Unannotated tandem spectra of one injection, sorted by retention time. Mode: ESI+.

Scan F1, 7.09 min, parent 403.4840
w (≤ 10 %): m/z 271.1050
m (10–50 %): m/z 241.0841; 339.2610; 349.3047; 355.2292; 368.2220; 373.2391; 386.1991
s (> 50 %): m/z 367.2307; 385.2363

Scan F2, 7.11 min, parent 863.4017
w (≤ 10 %): m/z 361.0851; 441.2036; 586.0844; 798.9373; 799.9643; 803.1402; 817.1753
m (10–50 %): m/z 842.9778; 845.1376
s (> 50 %): m/z 443.2290

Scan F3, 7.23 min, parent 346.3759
w (≤ 10 %): m/z 256.1592; 293.2254; 308.2542; 327.3026
m (10–50 %): m/z 292.2747; 311.2731; 326.2212; 329.2532
s (> 50 %): m/z 310.2925; 328.2825

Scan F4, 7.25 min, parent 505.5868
w (≤ 10 %): m/z 273.2463; 360.2298
m (10–50 %): m/z 358.2479; 378.2303; 461.2544; 489.2380
s (> 50 %): m/z 359.2328; 377.2461; 460.3038; 488.2210

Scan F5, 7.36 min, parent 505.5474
w (≤ 10 %): m/z 358.2824
m (10–50 %): m/z 359.2281; 360.2410; 377.2139; 378.2416; 461.2127; 490.2494
s (> 50 %): m/z 460.2711; 488.2289; 489.2176

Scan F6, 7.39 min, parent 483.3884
w (≤ 10 %): m/z 337.1852; 355.2278; 372.2278; 464.3313
m (10–50 %): m/z 214.0776; 215.0964; 232.0593; 465.2068; 467.2264
s (> 50 %): m/z 466.2415

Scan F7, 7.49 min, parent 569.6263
m (10–50 %): m/z 353.1754; 510.2664
s (> 50 %): m/z 509.2705

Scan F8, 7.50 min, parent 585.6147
m (10–50 %): m/z 369.2207; 526.2319; 527.2019
s (> 50 %): m/z 525.2441

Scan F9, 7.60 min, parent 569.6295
w (≤ 10 %): m/z 511.2848
m (10–50 %): m/z 353.1914; 510.2289
s (> 50 %): m/z 509.2734

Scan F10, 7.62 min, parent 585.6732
m (10–50 %): m/z 202.9944; 220.1203; 260.9480; 369.1033; 388.0737; 542.9722; 554.9449; 567.1831
s (> 50 %): m/z 338.1844; 525.2230

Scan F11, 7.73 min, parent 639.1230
w (≤ 10 %): m/z 387.0204; 388.1140; 580.0272; 595.1454; 606.9485; 610.9843
m (10–50 %): m/z 619.2574; 620.3102; 622.2006
s (> 50 %): m/z 621.2572

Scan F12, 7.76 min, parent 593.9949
w (≤ 10 %): m/z 530.2531; 562.8953; 575.1541; 576.1339
m (10–50 %): m/z 558.1984; 559.1513; 578.2274
s (> 50 %): m/z 577.2225

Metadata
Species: Fungi
MS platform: amaZon X
Preparation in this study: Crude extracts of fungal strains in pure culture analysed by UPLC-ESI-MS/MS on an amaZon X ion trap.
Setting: root endosphere isolate
Method: UPLC-ESI-MS/MS, amaZon X
Material: crude extract of pure fungal culture
Dataset: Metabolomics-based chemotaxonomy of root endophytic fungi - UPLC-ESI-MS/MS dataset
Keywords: Endophytes, Fungi
